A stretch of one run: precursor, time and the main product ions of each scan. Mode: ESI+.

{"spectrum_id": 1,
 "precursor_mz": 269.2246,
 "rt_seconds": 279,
 "mass_to_charge": [135.0418,139.0378,153.0532,209.1157,210.1188],
 "y": [0.08,0.10,0.19,1.00,0.13]}

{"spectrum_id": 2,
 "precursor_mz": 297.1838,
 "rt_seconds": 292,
 "mass_to_charge": [93.0683,105.0692,107.0480,117.0683,119.0838,121.0630,131.0843,145.0636,145.1002,147.0794,251.1767,279.1726,280.1756,297.1853],
 "y": [0.18,0.21,0.38,0.19,0.22,1.00,0.22,0.28,0.22,0.34,0.20,0.59,0.17,0.52]}

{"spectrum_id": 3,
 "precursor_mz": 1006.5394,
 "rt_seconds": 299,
 "mass_to_charge": [121.1001,194.0640,199.0193,255.2116,273.2195,301.2165,302.2209,319.2257,320.2264,336.2510,341.2086,512.2842,513.2814,517.2392],
 "y": [0.07,0.10,0.14,0.07,0.21,0.37,0.05,1.00,0.15,0.10,0.13,0.39,0.07,0.46]}

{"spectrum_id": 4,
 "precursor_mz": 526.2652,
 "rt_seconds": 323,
 "mass_to_charge": [141.0159,149.0600,159.0284,165.0907,191.1042,205.1217,206.1236,217.1212,245.1531,246.1550,287.1990,288.2015,463.2309,464.2411],
 "y": [0.21,0.06,0.08,0.05,0.35,0.29,0.08,0.15,0.23,0.07,1.00,0.20,0.30,0.06]}

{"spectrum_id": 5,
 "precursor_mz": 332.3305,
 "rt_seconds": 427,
 "mass_to_charge": [91.0531,92.0557,107.0823,240.2679,241.2686,332.3312],
 "y": [0.57,0.09,0.05,1.00,0.18,0.89]}

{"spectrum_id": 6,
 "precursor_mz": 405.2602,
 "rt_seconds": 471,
 "mass_to_charge": [89.0583,133.0858,151.0966,177.1096,195.1224,293.1312,405.2603],
 "y": [0.14,0.20,0.06,0.06,0.25,0.05,1.00]}

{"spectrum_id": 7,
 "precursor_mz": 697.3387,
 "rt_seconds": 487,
 "mass_to_charge": [337.0233,393.0833,469.1167,525.1795,526.1828,581.2421,582.2461,583.2479,637.3054,638.3082,639.3098,659.2884,660.2912],
 "y": [0.08,0.15,0.04,0.23,0.05,1.00,0.30,0.06,0.79,0.25,0.07,0.52,0.13]}

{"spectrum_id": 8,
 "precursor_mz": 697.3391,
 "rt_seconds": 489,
 "mass_to_charge": [184.0733,279.1193,337.0238,393.0871,525.1835,581.2433,582.2478,583.2479,637.3041,638.3077,639.3084,659.2856,660.2913],
 "y": [0.12,0.04,0.09,0.22,0.26,1.00,0.31,0.10,0.56,0.28,0.05,0.49,0.08]}

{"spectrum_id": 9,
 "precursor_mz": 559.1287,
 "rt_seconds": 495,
 "mass_to_charge": [137.0953,286.0063,299.0603,301.0542,357.0714,559.1313],
 "y": [0.06,0.05,0.06,0.05,0.06,1.00]}

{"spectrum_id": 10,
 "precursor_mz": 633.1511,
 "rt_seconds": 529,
 "mass_to_charge": [123.0392,149.0441,223.0612,225.0568,285.0078,286.0022,299.0580,301.0574,355.0685,356.0673,357.0657,371.1024,631.4747,633.1495],
 "y": [0.03,0.03,0.06,0.03,0.03,0.02,0.03,0.04,0.04,0.04,0.10,0.03,0.02,1.00]}

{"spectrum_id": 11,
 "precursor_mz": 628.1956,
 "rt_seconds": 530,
 "mass_to_charge": [223.0616,224.0626,225.0451,281.0503,285.0073,297.0772,299.0581,300.0616,355.0687,356.0688,357.0670,359.0302,371.1015,429.0882],
 "y": [0.63,0.13,0.23,0.15,0.50,0.13,0.41,0.20,1.00,0.47,0.30,0.29,0.26,0.13]}

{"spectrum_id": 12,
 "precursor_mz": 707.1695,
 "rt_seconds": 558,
 "mass_to_charge": [184.0734,223.0632,285.0078,300.0596,301.0569,355.0699,356.0687,357.0646,359.0251,361.0295,372.1012,431.0869,432.0878,707.1694],
 "y": [0.04,0.03,0.03,0.03,0.04,0.06,0.06,0.07,0.03,0.04,0.03,0.03,0.03,1.00]}

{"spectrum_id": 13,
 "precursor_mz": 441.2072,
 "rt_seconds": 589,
 "mass_to_charge": [89.0582,121.0623,123.0423,133.0834,165.0890,177.0890,193.0788,197.0766,209.0780,209.1183,223.0925,233.1899,255.1232,267.1192],
 "y": [0.85,0.95,1.00,0.75,0.54,0.40,0.51,0.62,0.58,0.52,0.42,0.77,0.73,0.47]}

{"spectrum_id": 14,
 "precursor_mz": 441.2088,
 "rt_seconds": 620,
 "mass_to_charge": [121.0615,123.0402,133.0846,161.1293,181.0808,209.0776,233.1904,235.1290,237.1078,277.2134,315.1821,381.1891,439.1993,439.2394],
 "y": [0.80,0.78,1.00,0.44,0.65,0.81,0.78,0.43,0.60,0.51,0.80,0.40,0.46,0.50]}

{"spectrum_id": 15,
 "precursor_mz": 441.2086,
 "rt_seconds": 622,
 "mass_to_charge": [89.0580,97.1007,121.0638,123.0397,133.0853,177.1101,181.0824,197.0774,223.0938,233.1893,277.2171,281.1399,315.1812,439.2298],
 "y": [0.57,0.42,1.00,0.45,0.90,0.38,0.77,0.68,0.47,0.60,0.69,0.37,0.50,0.87]}

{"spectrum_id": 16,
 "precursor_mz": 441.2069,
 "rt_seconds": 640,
 "mass_to_charge": [89.0579,121.0605,133.0881,137.0959,165.0521,165.0871,177.1133,179.0668,209.0745,233.1896,237.1090,251.0805,271.1540,315.1766],
 "y": [0.63,0.73,0.63,0.42,0.52,0.96,0.85,0.50,0.52,0.65,1.00,0.42,0.46,0.65]}

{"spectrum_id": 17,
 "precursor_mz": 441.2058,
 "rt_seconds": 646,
 "mass_to_charge": [89.0568,97.0629,121.0614,123.0415,133.0812,181.0828,209.0767,233.1937,243.0971,255.1226,267.1226,315.1805,439.1982,439.2325],
 "y": [0.79,0.31,0.85,0.62,0.57,1.00,0.33,0.31,0.30,0.32,0.29,0.62,0.46,0.37]}

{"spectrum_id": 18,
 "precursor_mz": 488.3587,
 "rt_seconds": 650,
 "mass_to_charge": [123.0389,137.0536,233.1893,360.2046],
 "y": [1.00,0.51,0.41,0.43]}

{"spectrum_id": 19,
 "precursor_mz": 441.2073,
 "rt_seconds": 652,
 "mass_to_charge": [89.0582,121.0605,123.0425,133.0867,147.0800,165.0526,165.0883,177.0874,181.0783,233.1878,237.1072,295.1472,315.1789,439.2333],
 "y": [0.36,0.42,0.90,1.00,0.41,0.44,0.46,0.35,0.47,0.56,0.51,0.45,0.89,0.49]}

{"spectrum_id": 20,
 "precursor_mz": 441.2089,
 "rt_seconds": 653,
 "mass_to_charge": [89.0597,121.0590,123.0400,133.0831,165.0888,181.0774,191.0646,197.0792,209.0766,211.0886,233.1907,237.1120,309.1309,439.2169],
 "y": [0.40,0.51,0.53,0.62,0.51,0.47,0.37,1.00,0.44,0.40,0.53,0.60,0.41,0.39]}

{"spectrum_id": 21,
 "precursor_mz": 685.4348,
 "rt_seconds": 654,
 "mass_to_charge": [496.2665,497.2723,552.3284,553.3320,608.3923,609.3979,610.4015,665.4577,685.4354],
 "y": [0.01,0.01,0.01,0.02,0.01,0.02,0.01,0.02,1.00]}

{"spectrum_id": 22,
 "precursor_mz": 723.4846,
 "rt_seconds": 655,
 "mass_to_charge": [439.2010,495.2658,496.2675,551.3281,552.3308,553.3304,607.3917,608.3933,609.3974,663.4539,664.4561,685.4354,686.4387,687.4422],
 "y": [0.08,0.41,0.13,0.47,0.17,0.04,0.42,0.20,0.03,0.31,0.11,1.00,0.35,0.03]}

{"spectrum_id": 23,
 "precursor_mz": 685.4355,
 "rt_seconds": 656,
 "mass_to_charge": [496.2688,497.2698,552.3276,553.3344,609.3970,665.4637,685.4357],
 "y": [0.01,0.01,0.01,0.02,0.02,0.01,1.00]}

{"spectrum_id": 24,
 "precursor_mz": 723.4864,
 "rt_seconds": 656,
 "mass_to_charge": [439.2013,495.2644,496.2698,551.3284,552.3318,607.3915,608.3939,609.4000,663.4527,664.4529,685.4358,686.4382],
 "y": [0.08,0.32,0.14,0.41,0.14,0.34,0.14,0.03,0.26,0.12,1.00,0.31]}

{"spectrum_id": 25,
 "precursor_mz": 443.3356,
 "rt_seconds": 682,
 "mass_to_charge": [89.0587,121.0636,123.0382,133.0862,137.0621,193.0830,233.1875,237.1045,255.1206,315.1808,316.1795,441.3102,443.3335],
 "y": [0.07,0.05,0.11,0.05,0.04,0.05,0.10,0.05,0.05,0.04,0.04,0.04,1.00]}

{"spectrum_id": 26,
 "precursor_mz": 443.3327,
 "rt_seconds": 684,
 "mass_to_charge": [121.0625,123.0409,133.0866,147.0778,165.0892,181.0786,237.1078,309.1376,315.1789,441.3231,443.3332],
 "y": [0.08,0.07,0.05,0.05,0.08,0.05,0.05,0.08,0.06,0.06,1.00]}

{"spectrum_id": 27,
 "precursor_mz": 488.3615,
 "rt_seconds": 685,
 "mass_to_charge": [121.0628,195.0955,237.1058,488.3641],
 "y": [0.22,0.20,0.19,1.00]}

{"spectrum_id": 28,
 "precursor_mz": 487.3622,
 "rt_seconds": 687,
 "mass_to_charge": [123.0405,137.0570,165.0866,197.0766,209.0793,223.0922,255.1171,487.3591],
 "y": [0.06,0.04,0.07,0.05,0.07,0.06,0.07,1.00]}

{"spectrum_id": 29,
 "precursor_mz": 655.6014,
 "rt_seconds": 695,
 "mass_to_charge": [123.0424,237.1025,265.1075,295.1530,369.1906,653.5845,655.6016],
 "y": [0.13,0.05,0.05,0.06,0.05,0.05,1.00]}

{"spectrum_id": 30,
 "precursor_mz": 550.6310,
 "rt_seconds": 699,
 "mass_to_charge": [123.0404,137.0578,177.0904,181.0812,295.1819,298.3464,547.3650,550.6301],
 "y": [0.13,0.05,0.05,0.07,0.05,0.09,0.05,1.00]}

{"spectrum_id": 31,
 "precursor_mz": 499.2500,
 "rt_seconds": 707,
 "mass_to_charge": [89.0589,123.0401,181.0846,195.0939,207.1011,209.0820,223.0952,291.1569,295.1558,311.1405],
 "y": [0.66,0.61,1.00,0.68,0.63,0.71,0.80,0.59,0.68,0.73]}

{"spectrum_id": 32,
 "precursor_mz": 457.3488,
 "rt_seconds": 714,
 "mass_to_charge": [151.0748,251.0914,267.1176,457.3523],
 "y": [0.06,0.06,0.05,1.00]}

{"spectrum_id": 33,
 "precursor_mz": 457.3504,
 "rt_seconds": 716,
 "mass_to_charge": [123.0409,181.0839,197.0771,207.0996,457.3515],
 "y": [0.14,0.07,0.08,0.06,1.00]}

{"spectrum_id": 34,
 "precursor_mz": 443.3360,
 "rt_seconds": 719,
 "mass_to_charge": [121.0648,123.0400,181.0827,195.1003,197.0768,209.0742,209.1148,223.0924,233.1928,251.1326,295.1503,311.1442,315.1809,443.3371],
 "y": [0.05,0.06,0.06,0.04,0.07,0.04,0.04,0.06,0.04,0.06,0.04,0.06,0.06,1.00]}

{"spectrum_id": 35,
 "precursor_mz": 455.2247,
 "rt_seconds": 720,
 "mass_to_charge": [121.0639,123.0405,137.0567,163.0710,181.0844,193.0808,195.0985,197.0770,207.0947,209.0783,261.1016,265.1079,295.1494],
 "y": [0.72,1.00,0.39,0.39,0.59,0.31,0.35,0.41,0.31,0.73,0.28,0.34,0.36]}

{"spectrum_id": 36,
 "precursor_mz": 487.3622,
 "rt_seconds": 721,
 "mass_to_charge": [89.0604,121.0645,123.0388,179.1080,209.0788,211.0947,255.1224,279.1505,293.1310,359.2069,394.4431,421.2241,487.3627],
 "y": [0.04,0.04,0.10,0.06,0.06,0.04,0.04,0.05,0.04,0.04,0.04,0.04,1.00]}

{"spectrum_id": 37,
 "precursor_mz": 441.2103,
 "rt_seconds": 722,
 "mass_to_charge": [121.0644,123.0400,165.0534,165.0858,181.0819,209.0720,237.1114,251.1255,253.1069,283.1166,293.1290,311.1486,439.2422,441.2111],
 "y": [0.52,1.00,0.30,0.26,0.30,0.27,0.55,0.30,0.40,0.26,0.29,0.45,0.27,0.36]}

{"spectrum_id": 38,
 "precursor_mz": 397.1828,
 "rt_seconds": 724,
 "mass_to_charge": [121.0634,123.0410,163.0713,209.0861,223.0874,237.1088,277.2181,293.1817,395.1604,397.1843],
 "y": [1.00,0.48,0.43,0.49,0.35,0.33,0.46,0.32,0.32,0.71]}

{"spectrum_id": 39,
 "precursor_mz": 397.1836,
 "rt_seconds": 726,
 "mass_to_charge": [121.0634,123.0401,165.0491,193.0857,209.0721,221.1156,223.0935,251.0913,307.1515,395.2047,397.1848],
 "y": [1.00,0.72,0.47,0.49,0.83,0.44,0.43,0.39,0.43,0.44,0.63]}

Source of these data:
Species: Homo sapiens
Mass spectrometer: maXis
Sample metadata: material: urine; treatment: flash freeze
Project: Urine Storage Study 5.16.22
Tags: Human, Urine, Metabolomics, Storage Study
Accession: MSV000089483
